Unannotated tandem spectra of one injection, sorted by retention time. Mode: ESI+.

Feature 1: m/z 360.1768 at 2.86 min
          mz       Height
=========================
     89.0598            3
    105.0340            6
    126.0901            4
    133.0880            2
    163.0747           28
    164.0803            3
    169.0823            3
    181.0473            2
    189.0515            2
    214.9877            2
    218.0803            3
    270.1064            3
    275.1485            2
    329.1020            2
    341.1350            2
    343.1669            4
    347.1719            2
    357.6661            4
    358.1737            3
    358.2368           12
    358.6714            3
    360.1774          100

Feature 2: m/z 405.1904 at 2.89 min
          mz       Height
=========================
     86.0951           11
    151.0442           13
    161.0679           15
    167.0704          100
    189.1159           12
    193.0847           18
    202.0575           11
    228.0752           12
    239.0657           18
    259.0929           18
    267.8879           11
    271.1031           19
    285.0507           12
    290.1092           12
    291.0792           15
    291.1718           12
    312.0967           16
    355.1523           20
    358.1899           14
    381.1415           12
    387.1767           12
    403.1432           15

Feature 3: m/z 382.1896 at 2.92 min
          mz       Height
=========================
     89.0605            3
    116.0702            2
    133.0869            3
    149.0609            2
    177.1136            2
    230.1156            1
    280.1104            1
    291.1147            1
    303.1373            1
    309.1835            1
    311.1319            1
    331.1769            1
    365.1683            1
    365.1943            1
    371.2001            1
    371.7008            2
    372.1990            1
    372.7110            1
    379.6841            4
    380.1393            2
    380.1817            6
    382.1902          100

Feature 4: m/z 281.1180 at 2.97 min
          mz       Height
=========================
    107.0479           12
    108.0515           14
    117.0704           10
    133.0626           18
    137.0493           14
    148.0733           16
    149.0574            9
    149.0968           21
    159.9854           12
    182.0861            9
    183.0715            9
    187.0766           21
    189.1156            9
    205.1194           13
    206.0801           11
    219.0737           10
    221.1616           12
    245.0845           12
    263.1034           17
    279.1642           20
    279.2086           11
    281.1190          100

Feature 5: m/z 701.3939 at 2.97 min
          mz       Height
=========================
    177.1156            2
    180.1069            2
    243.0836            2
    245.0806            2
    337.1054            3
    340.1212            2
    387.0726            2
    391.0847            1
    413.1112            2
    415.1145            1
    415.1613            5
    433.1683            2
    445.1815            2
    513.1345            2
    514.1484            2
    680.3085            1
    697.3545            3
    698.2698            2
    698.3661            6
    698.4653            2
    699.3703            3
    701.3940          100

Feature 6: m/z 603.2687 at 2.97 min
          mz       Height
=========================
    181.0538            4
    190.0613            4
    209.0534            7
    227.0585            9
    245.0719           23
    246.0780            5
    251.0952            4
    263.0818           29
    264.0761            6
    265.0897            4
    337.1034            4
    359.1662            4
    362.1440            6
    365.1319           12
    370.3222            5
    415.1631          100
    416.1635           16
    417.1319            5
    417.1750            6
    433.1726            6
    600.2803            5
    601.2579            5

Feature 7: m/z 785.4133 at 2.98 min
          mz       Height
=========================
     87.0407            1
     89.0599            1
    133.0866            1
    134.0890            1
    180.1086            1
    411.1774            1
    413.2508            1
    445.1814            2
    599.2691            2
    600.2800            1
    764.4328            1
    781.2990            1
    781.4606            3
    782.4696            3
    783.2829            1
    785.4137          100

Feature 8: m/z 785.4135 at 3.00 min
          mz       Height
=========================
    185.0725            1
    217.0451            2
    288.0664            2
    312.1577            2
    321.1530            1
    353.8793            1
    365.1477            2
    417.1440            1
    430.1792            1
    431.1835            2
    445.1797            2
    446.2134            1
    448.2461            1
    449.2088            1
    459.1472            2
    515.2529            1
    525.1812            1
    597.2078            1
    781.4704            3
    782.4696            2
    783.5008            1
    785.4143          100

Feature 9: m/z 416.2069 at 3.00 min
          mz       Height
=========================
    121.0295            9
    121.0641           12
    163.0392            7
    165.0554           52
    173.0630            7
    177.1078            7
    205.0852           12
    207.0673           36
    233.0795            7
    245.0564            7
    251.0928           30
    263.0819           12
    277.0911            8
    289.1288            7
    313.1525            7
    323.1089            8
    357.1332           77
    358.1406            7
    392.1867            8
    414.1960           11
    414.2668            8
    416.2048          100

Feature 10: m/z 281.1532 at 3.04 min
          mz       Height
=========================
    107.0479           70
    108.0518           16
    121.0678           12
    133.0648          100
    137.0552           12
    145.0666           14
    147.0807           66
    152.0362            9
    161.0961            9
    176.0441            9
    177.0073           35
    187.1135           63
    225.0526           10
    234.1102           10
    235.1173            9
    250.0668            9
    259.0932           20
    262.1506           12
    263.0848           11
    268.0983           81
    269.0958           12
    281.1514           56

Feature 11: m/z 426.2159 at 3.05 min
          mz       Height
=========================
     87.0443            2
     89.0604            6
     90.0611            2
    133.0847            9
    188.0674            1
    189.0431            2
    197.0437            1
    209.1006            1
    227.0895            1
    230.1177            2
    252.1248            5
    274.1409            2
    343.1181            1
    349.1855            1
    415.2221            9
    415.7330            2
    417.2188            1
    423.2175            1
    423.7045           10
    424.2179            5
    424.7077            1
    426.2152          100

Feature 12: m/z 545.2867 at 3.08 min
          mz       Height
=========================
     89.0589           17
    133.0878            5
    137.0616            3
    151.0394            3
    177.1156            3
    181.0476            3
    233.0804            5
    251.0751            3
    261.1326            4
    337.1036           41
    338.1037           11
    521.2656            3
    534.2972           14
    534.7972            9
    535.2932            3
    542.2245            4
    542.2775           38
    542.7810           13
    543.1885            8
    543.2765            8
    543.7787            3
    545.2861          100

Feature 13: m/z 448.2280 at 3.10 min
          mz       Height
=========================
     89.0603           17
    126.0919            2
    133.0853            7
    167.0187            3
    252.1204            3
    274.1405            4
    282.0732            3
    290.1447            2
    296.1473            3
    339.0784            3
    349.1744            2
    375.1965            2
    384.2037            3
    393.2100            4
    437.2328           12
    437.7460            4
    445.2094            5
    445.7189            7
    446.1788            3
    446.2306            6
    446.2634            3
    448.2301          100

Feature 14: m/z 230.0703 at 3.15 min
          mz       Height
=========================
     95.0474            7
    105.0339          100
    106.0371           10
    117.0746            4
    136.0477            4
    149.0604           27
    150.0617           26
    153.0948            5
    155.0722            5
    160.9908            7
    163.0246           11
    179.0017           14
    180.0102            4
    181.0339            7
    197.0115           36
    207.0516           13
    211.1040            6
    215.0228           54
    219.0203            5
    221.0858            5
    225.0598           13
    230.0720           81

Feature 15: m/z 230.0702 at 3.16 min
          mz       Height
=========================
     83.0582            9
    105.0345           60
    106.0360           26
    117.0027           10
    149.0601           37
    150.0656           35
    151.0644            9
    179.0021           21
    181.0358           14
    184.9560            8
    197.0125           12
    198.0130            8
    198.0742            8
    203.0701           11
    207.0805           11
    208.1343           11
    209.0670            8
    215.0232           18
    216.0847           10
    217.1251            8
    225.0614            8
    230.0712          100

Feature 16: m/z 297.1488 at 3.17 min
          mz       Height
=========================
     99.0820           12
    165.0647            7
    189.0639            5
    197.0952            5
    199.0733           10
    210.0730            5
    211.0755           18
    213.0908            9
    215.0210            5
    219.0787            6
    223.0768           26
    237.0903           29
    238.0941            5
    251.1047           13
    261.1301           12
    261.1785            4
    262.1859            5
    279.0809            5
    279.1394           47
    280.1485            7
    295.1895            7
    297.1506          100

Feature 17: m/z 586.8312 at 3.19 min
          mz       Height
=========================
     87.0442           27
     89.0585           55
    133.0845           53
    137.0577           12
    153.0604           12
    155.0656           13
    177.1113           27
    179.1128           11
    181.0500          100
    182.0556           20
    261.1259           19
    289.1596           12
    343.1006           13
    375.2007           14
    393.2050           32
    437.2392           15
    481.2586           13
    567.8323           15
    578.2595           13
    578.3177           40
    578.8298           46
    579.3345           13

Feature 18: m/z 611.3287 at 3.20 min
          mz       Height
=========================
     87.0457            5
     89.0599           10
    133.0829            6
    177.1129            3
    195.1230            3
    261.1301            5
    287.1480            3
    305.1551            3
    345.1802            8
    349.1831            5
    365.1383            4
    393.2086            3
    470.2712            3
    471.2685            3
    600.3320           23
    600.8360           19
    601.3431            7
    608.3193           42
    608.8217           30
    609.3244           14
    609.8284            4
    611.3267          100

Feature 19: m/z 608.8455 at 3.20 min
          mz       Height
=========================
     89.0594           24
     90.0634            9
    133.0864           47
    177.1130           15
    207.0547           10
    233.0754           11
    268.1534           10
    287.1451           11
    305.1579           21
    337.1119           13
    349.1844           12
    437.2414           14
    459.2548            9
    589.3500           11
    589.8476           13
    590.3604           10
    597.8501           11
    598.8580           10
    600.3362          100
    600.8368           61
    601.3382           17
    607.2178           14

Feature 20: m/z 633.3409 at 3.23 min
          mz       Height
=========================
     89.0601            5
    133.0872           12
    177.1121            5
    251.0843            3
    271.1434            6
    284.1500            4
    285.1608            3
    343.1643           28
    344.1718           42
    345.1734            7
    349.1872            4
    437.2370            4
    469.2553            6
    481.2617            5
    512.2374            4
    622.3440           16
    622.8534            9
    623.3506            4
    630.3298           30
    630.8393           17
    631.3339            6
    633.3405          100

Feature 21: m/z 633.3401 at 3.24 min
          mz       Height
=========================
     87.0426            3
     89.0588            7
    133.0836            9
    181.0492            4
    251.0808            3
    305.1572            4
    343.1661            8
    344.1723           23
    345.1758            3
    349.1823            6
    393.2010            3
    437.2325            5
    469.2559            3
    481.2567            3
    525.2870            3
    622.3484           31
    622.8517           13
    623.3423            6
    630.3321           29
    630.8321           22
    631.3456           10
    633.3382          100

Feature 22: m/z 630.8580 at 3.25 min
          mz       Height
=========================
     89.0604           32
    125.0573           11
    133.0862           50
    177.1096           10
    182.0516           11
    261.1320           14
    287.1397           10
    305.1575           15
    349.1866           15
    393.2057           27
    415.2542           13
    437.2306           23
    481.2650           16
    525.2826           21
    600.3342           11
    609.3125           14
    611.3583           30
    611.8690           13
    619.8646           17
    620.3711           12
    622.3490          100
    622.8474           43

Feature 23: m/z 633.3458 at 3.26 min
          mz       Height
=========================
     87.0450            4
     89.0595           13
    133.0852           17
    134.0887            2
    177.1123            9
    243.1149            3
    283.1737            3
    305.1527            7
    337.1056            4
    343.1626            9
    344.1725           11
    393.2100            5
    437.2256            2
    481.2583            4
    525.2916            4
    622.3472           18
    622.8469           15
    623.3466            5
    630.3309           19
    630.8401           14
    631.3422            9
    633.3384          100

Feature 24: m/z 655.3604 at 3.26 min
          mz       Height
=========================
     87.0438            3
     89.0586           12
    133.0850            8
    177.1069            4
    178.1127            3
    207.0510            5
    217.1000            4
    337.1040           27
    338.1105           23
    339.1068            5
    365.1593            3
    393.2118            5
    437.2377            6
    481.2561            5
    622.8492            3
    644.3619           26
    644.8640           14
    645.3654            8
    652.3444           29
    652.8502           24
    653.3593           10
    655.3528          100

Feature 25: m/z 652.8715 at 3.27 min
          mz       Height
=========================
     89.0601           11
    133.0849           10
    177.1113            2
    207.0553            2
    277.0915            4
    337.1043          100
    338.1069           20
    349.1884            2
    437.2414            2
    481.2578            2
    633.3779            4
    641.8817            4
    642.3878            3
    644.3594           13
    644.8600           15
    645.3648            6

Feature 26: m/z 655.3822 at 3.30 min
          mz       Height
=========================
     89.0587           60
    133.0863           72
    137.0577            9
    177.1122           33
    199.1037            9
    221.1401           12
    239.1488           11
    243.1230           13
    283.1725           18
    287.1458           15
    327.1967           12
    331.1772           15
    337.1036           85
    338.1084          100
    339.1097           19
    341.1460           14
    644.3655           39
    644.8655           19
    652.3439           30
    652.8505           28
    653.2612           10
    653.3541           17

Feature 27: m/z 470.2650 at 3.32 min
          mz       Height
=========================
     83.0850            2
     89.0612            1
    126.0899            2
    166.0869            5
    167.0914            2
    197.1079            1
    198.1105            1
    211.1300            1
    225.1372            1
    233.0758            1
    271.1455            1
    272.1508            3
    285.0740            1
    285.1593            6
    301.1550            3
    330.1570            1
    344.1730            3
    345.1815           33
    346.1866            6
    468.2494            1
    468.3018            3
    470.2652          100

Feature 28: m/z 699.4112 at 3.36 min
          mz       Height
=========================
     87.0404           20
     89.0601           88
    133.0844          100
    177.1145           21
    181.0509           12
    233.0780           17
    239.1447           19
    283.1770           25
    290.1184           13
    331.1784           18
    349.1936           17
    419.2313           11
    503.3004           15
    536.3055           13
    688.3989           12
    689.4014           13
    696.2451           14
    696.3822           42
    696.8752           38
    696.9564           13
    697.3709           42
    697.4111           29

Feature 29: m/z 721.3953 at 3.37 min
          mz       Height
=========================
     89.0616           12
     95.0490            5
    133.0871            8
    177.1122            6
    181.0518           14
    199.0969            6
    277.0896            7
    287.1364            5
    343.1055            5
    349.1975            7
    375.1999            5
    393.2055            5
    481.2659            5
    697.3469            4
    710.4032           22
    710.8970           11
    718.3836           22
    718.8966           32
    719.3188            4
    719.3997           18
    719.8836            5
    721.3929          100

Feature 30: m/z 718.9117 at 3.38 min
          mz       Height
=========================
     87.0434           17
     89.0611           45
    116.9367           16
    131.0710           22
    133.0876           83
    177.1128           45
    178.1155           19
    181.0493           63
    195.0660           17
    221.1467           19
    343.1100           20
    349.1839           27
    353.2104           19
    375.1901           19
    699.9151           28
    707.9238           39
    708.4172           30
    710.4019          100
    710.9084           48
    716.4469           38
    716.9360           17
    718.9034           90

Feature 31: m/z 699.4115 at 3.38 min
          mz       Height
=========================
     89.0592           58
    125.0738           15
    132.9946           17
    133.0866          100
    166.0911           16
    177.0014           15
    177.1148           29
    221.1364           15
    287.1370           17
    375.1786           20
    389.2095           17
    395.2228           22
    415.2491           24
    437.2398           20
    459.2840           16
    688.3999           21
    688.8825           27
    689.4210           22
    696.3787           34
    696.8812           57
    697.3707           60
    697.9014           18

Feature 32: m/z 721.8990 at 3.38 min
          mz       Height
=========================
     87.0453           10
     89.0596           25
    133.0852           44
    181.0493           24
    254.0119            8
    265.1313            9
    306.1712            8
    315.1253            7
    338.1990            8
    360.2238            9
    375.1934           12
    423.6514            8
    525.2861            8
    704.2478            9
    710.4096           22
    710.9106           17
    711.4026           16
    718.3821           22
    718.9008           29
    719.4166           29
    719.9061           17
    721.8933          100

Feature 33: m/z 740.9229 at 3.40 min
          mz       Height
=========================
     89.0589           37
    133.0852           42
    189.0892           13
    221.1466           13
    230.1134           15
    233.0662           14
    283.1792           13
    349.1860           17
    373.1696           13
    438.2249           15
    525.2949           22
    569.3159           17
    729.9341           17
    730.4195           17
    730.9299           23
    732.4141           66
    732.9146           37
    733.4189           32
    733.9154           13
    733.9558           13
    738.4315           24
    740.9216          100

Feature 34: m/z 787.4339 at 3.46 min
          mz       Height
=========================
     89.0595           30
    133.0795           16
    224.1343           11
    337.0974           19
    430.3283           21
    437.2277           26
    445.2170           19
    445.2433           23
    448.3418           13
    585.1113           12
    626.2428           12
    747.2107           13
    756.3304           12
    774.9388           12
    776.4429           21
    776.9216           44
    784.2431           13
    784.4234           18
    784.9448           38
    785.3944           17
    785.4528           39
    787.4367          100

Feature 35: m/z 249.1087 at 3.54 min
          mz       Height
=========================
     96.0702            6
     99.0431            7
    105.0712            8
    161.0935            5
    176.1527            5
    191.1007            6
    195.0826            7
    197.0139            7
    207.0289            8
    209.0771            7
    211.0874           11
    226.0715            6
    233.1125            4
    236.1176            6
    238.0549            7
    249.1071          100

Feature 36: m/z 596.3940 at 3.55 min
          mz       Height
=========================
    126.0908            3
    166.0860           14
    178.0860            4
    180.1013            6
    211.1232            3
    212.1302            2
    213.1381            3
    271.1431            3
    272.1524            5
    285.1610           12
    286.1635            3
    303.1704            3
    343.1652            4
    344.1725           10
    345.1811          100
    346.1832           19
    347.1872            3
    470.2650           97
    471.2688           28
    472.2698            5
    593.3337            7
    594.3349            3

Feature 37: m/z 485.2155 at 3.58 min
          mz       Height
=========================
    180.0843            8
    180.0994           10
    237.1504            5
    239.1698            6
    250.9984            5
    262.1541            6
    303.1682            7
    309.1947            5
    314.1523            6
    318.1511            7
    319.1396            8
    334.1512            6
    350.1367            6
    355.2358            6
    359.1307            7
    376.2663           13
    388.0833            5
    412.3150            6
    482.2489           12
    482.8102            6
    483.2316            8
    485.2117          100

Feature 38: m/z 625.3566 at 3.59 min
          mz       Height
=========================
    181.0465            6
    211.1248            6
    212.1293            5
    285.1572           11
    301.1516           22
    329.1521            6
    343.1624           14
    344.1732           49
    345.1735            8
    408.2291            5
    409.2338            6
    468.2503           72
    469.2493           34
    470.2573            6
    591.3135            6
    593.3319          100
    594.3372           38
    595.3422           11
    607.3069            5
    622.0421            5
    623.3447            5
    625.3603           87

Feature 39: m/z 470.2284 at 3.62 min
          mz       Height
=========================
    130.0631            3
    138.0981            5
    162.0899            3
    180.1011            3
    193.0988            3
    211.1211            2
    213.1043            4
    213.1388            3
    222.1132            2
    261.1135            2
    267.1208            3
    285.1221            4
    293.1828            4
    309.1189            3
    345.1455          100
    346.1485           28
    347.1579            4
    449.3297            2
    467.2627            3
    468.1747            3
    468.3009            6
    470.2282           38

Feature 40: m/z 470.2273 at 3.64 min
          mz       Height
=========================
    109.0666            9
    143.0847            8
    157.0924            8
    180.1021           10
    184.1163            9
    214.1013            8
    231.1193           10
    233.0747           13
    247.0851           10
    313.2301           14
    317.1495           11
    327.1366            8
    345.1420          100
    346.1440           20
    362.0857            9
    452.2228           11
    456.2188           11
    467.2317           15
    467.3009            9
    468.2840           12
    468.3114            9
    470.2298           46

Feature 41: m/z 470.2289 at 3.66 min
          mz       Height
=========================
    138.0559            3
    180.1005            7
    199.1197            3
    249.1056            2
    261.1097            3
    266.1142            3
    281.1310            4
    284.1257            3
    285.1252            5
    286.1256            2
    299.1363            3
    317.1512            4
    341.1317            2
    345.1448          100
    346.1476           20
    347.1455            4
    467.2743            2
    470.2284           34

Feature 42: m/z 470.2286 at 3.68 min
          mz       Height
=========================
    180.1077            3
    213.1027            4
    213.1444            3
    226.1120            3
    239.1152            2
    245.0946            3
    257.1176            2
    261.1112            4
    273.1315            2
    337.2003            2
    345.1436          100
    346.1465           22
    347.1531            3
    414.2625            2
    467.2350            2
    468.2047            2
    468.2349            3
    468.2940            3
    470.2286           59

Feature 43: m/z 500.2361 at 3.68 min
          mz       Height
=========================
    124.0790           13
    179.0406           11
    182.0786           10
    213.1716           14
    223.1293           11
    254.0901           13
    269.1306           11
    298.0811           11
    303.1462           21
    304.1797           11
    331.1417           13
    345.1440          100
    345.9453           11
    346.1472           26
    363.1526           97
    364.1558           16
    365.1602           14
    430.2214           13
    474.8869           12
    484.2953           13
    498.2994           29
    500.2390           42

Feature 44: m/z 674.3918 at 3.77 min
          mz       Height
=========================
    149.0600            3
    163.0770            2
    182.0794            2
    198.1109            2
    257.1287           14
    263.1565            2
    290.1613            2
    291.1803            4
    292.1746            2
    337.1000            7
    343.1667            2
    350.1839            3
    365.1352           16
    422.2144            2
    423.2184            4
    424.2223           22
    425.2232            7
    445.1663            3
    455.1697            2
    549.3110           18
    550.3130            6
    674.3924          100

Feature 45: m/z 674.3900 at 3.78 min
          mz       Height
=========================
    150.0953            4
    180.1053            4
    188.1004            4
    198.1129            4
    213.1396            4
    257.1319           15
    291.1752            5
    304.1744            4
    337.1034           14
    343.1593            6
    363.2065            5
    365.1322           24
    422.2109            5
    423.2172            7
    424.2240           17
    425.2286            9
    531.2818            4
    549.3094           26
    550.3078           10
    551.3224            4
    672.3186            5
    674.3907          100

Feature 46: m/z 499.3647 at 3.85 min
          mz       Height
=========================
    107.0878           10
    112.0889           44
    122.0565           10
    123.0583           11
    160.9905           10
    197.1152           16
    261.1210           14
    262.1251           15
    295.1198           10
    321.2165           10
    333.1476           15
    345.1434          100
    346.1408           14
    347.1419           11
    363.1555           33
    364.1599           11
    366.1064           12
    373.2130           15
    468.2066           16
    497.2577           12
    497.3160           13
    499.3667           59

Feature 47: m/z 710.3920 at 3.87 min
          mz       Height
=========================
    180.1011           16
    198.0966           11
    293.1236           12
    315.1063           12
    356.1323            9
    365.1358           96
    366.1453           20
    366.1761           11
    386.1835           10
    393.2156            9
    453.2814            9
    459.1400           11
    459.1816            9
    460.2233           24
    461.2299           16
    554.1923           10
    585.3076           46
    586.3187           22
    708.2548           15
    708.3625           16
    708.3901           16
    710.3901          100

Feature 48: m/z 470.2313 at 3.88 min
          mz       Height
=========================
    126.0901            6
    163.0794            3
    164.0831            4
    211.1401            3
    233.0800            6
    239.1196            4
    242.1386            4
    261.1111           21
    262.1165            4
    273.1606            5
    293.2122            4
    301.1148            5
    301.1556          100
    302.1587           15
    371.2216            3
    375.0679            3
    450.1438            3
    452.2698            4
    453.2619            5
    467.2719            6
    467.3342            4
    470.2298           16

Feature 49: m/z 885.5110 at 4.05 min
          mz       Height
=========================
    167.0713            3
    343.1639           26
    344.1719            4
    345.1800            3
    353.2283            6
    406.2484            3
    466.2242            4
    475.2267            3
    502.3009            3
    510.2598           13
    593.3306            3
    611.3061            3
    633.3255            3
    634.3398            3
    635.3472           17
    636.3506            9
    760.4325           24
    761.4255            7
    882.4807            3
    883.3076            4
    883.5012           19
    885.5115          100

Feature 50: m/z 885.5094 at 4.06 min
          mz       Height
=========================
    157.1035            4
    299.1801            5
    343.1647           14
    344.1761            6
    433.7637            5
    440.2930            4
    466.1981            5
    468.2462            4
    493.3093            4
    508.2454            6
    512.2683            7
    517.3131            7
    561.3131            5
    634.3407            4
    635.3446           22
    636.3438           11
    760.3826            7
    760.4320           23
    760.4880            5
    761.4212            7
    883.4880           18
    885.5135          100

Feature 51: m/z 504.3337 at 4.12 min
          mz       Height
=========================
    112.1150           11
    163.0738           11
    179.0701            9
    180.1016           13
    255.2138           23
    261.1110           11
    265.1448           12
    273.2220           29
    365.2680           11
    374.2252            9
    376.1285           11
    384.2937           12
    444.3143           45
    445.3229           17
    471.3713           12
    489.2873           15
    497.2654           10
    501.3292           14
    502.2025           14
    502.3592           11
    502.3878           10
    504.3356          100

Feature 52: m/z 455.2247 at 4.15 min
          mz       Height
=========================
    116.0714            8
    164.1308            6
    180.0792            6
    199.1419            6
    200.1116            5
    202.1183            6
    214.1102            6
    245.1376            8
    267.1153           10
    274.1924            6
    279.2179            6
    288.0865            5
    293.1535            6
    300.1180            6
    317.6606            6
    360.1700            6
    394.8095            6
    407.1907            7
    437.3315            5
    452.2115            8
    453.2827           49
    455.2280          100

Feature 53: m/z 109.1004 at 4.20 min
          mz       Height
=========================
     81.0704            4
     87.0064           18
     96.0059            4
    109.1009          100

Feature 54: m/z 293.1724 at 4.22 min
          mz       Height
=========================
     82.0435            9
     85.0624            7
     93.0715           12
    123.0422           32
    124.0483            9
    151.0699            9
    151.1089            9
    167.0433            8
    183.0997           29
    204.9552            9
    208.0279            7
    235.1275           19
    236.0865           12
    238.0984            8
    247.1394            8
    268.8962           10
    271.0380            7
    275.2015           10
    275.2245            9
    276.1949            9
    277.2068           10
    293.1694          100

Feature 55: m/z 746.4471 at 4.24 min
          mz       Height
=========================
    150.0910            6
    275.1209            7
    283.1379           10
    285.1629            6
    301.1613            6
    322.9385            6
    326.1270            9
    329.1852            7
    337.1540            6
    370.2272            6
    429.2604            6
    430.2168            6
    461.0890            6
    468.2434            6
    495.2714            6
    497.2794            6
    601.7842            6
    621.3085            5
    621.3698           24
    685.1984            6
    744.3911            6
    746.4492          100

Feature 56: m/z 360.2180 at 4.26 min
          mz       Height
=========================
     81.0742            4
     93.0704            5
    105.0352           17
    123.1192            4
    163.0748          100
    164.0786           25
    167.0687            4
    168.1082            5
    171.0972            6
    173.0937            4
    176.0830            4
    184.0963            4
    237.1605            5
    254.1071            4
    278.0230            5
    289.1846            4
    300.1232            4
    301.0220            4
    324.3076            4
    343.2058            5
    349.1522            4
    360.2189            4

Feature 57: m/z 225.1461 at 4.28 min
          mz       Height
=========================
     99.0822           11
    107.0834            9
    123.0816           10
    143.0069            9
    144.1139            8
    152.0690           12
    157.1242            9
    175.0898            9
    177.9557           10
    178.0641           10
    179.1298           11
    183.0331           14
    189.0545            8
    193.0963            9
    202.0776            8
    202.1024           17
    203.0669            8
    203.1099           16
    207.1381           18
    211.1124            9
    223.1130            9
    225.1466          100

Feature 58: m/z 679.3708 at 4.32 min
          mz       Height
=========================
    216.0633            3
    218.1176            4
    239.1566            3
    262.1074           18
    303.1701            6
    315.1685            4
    337.0374            4
    337.1038           51
    337.3317            3
    338.1045           20
    339.1049            4
    343.1822            4
    351.2141            4
    352.2209            3
    365.1342          100
    365.2266            3
    366.1400           15
    367.1358            5
    375.0660            4
    525.8183            3
    609.4639            3
    677.3641            4

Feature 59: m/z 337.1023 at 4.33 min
          mz       Height
=========================
    226.1560            1
    329.3033            1
    332.6660            1
    335.1770            1
    335.2102            1
    337.1043          100

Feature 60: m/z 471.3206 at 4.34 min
          mz       Height
=========================
     97.0310            7
    121.1075            7
    154.0981            6
    161.0003            7
    180.1397            7
    182.0566           12
    222.1447            8
    237.0255            8
    261.1140           12
    298.1530            7
    330.1768            9
    338.1274            6
    427.6673            7
    433.3129           11
    435.2853            6
    450.1009            7
    453.3174           18
    454.3246            7
    469.2263           10
    469.2931           13
    469.3446            7
    471.3190          100

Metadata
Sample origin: Homo sapiens
Instrument: maXis
Study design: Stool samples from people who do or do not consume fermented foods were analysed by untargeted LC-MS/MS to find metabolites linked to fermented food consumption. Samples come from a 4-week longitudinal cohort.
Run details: material: feces
Title: Danone fermentation study
Tags: fecal, fermentation, fermented foods
MassIVE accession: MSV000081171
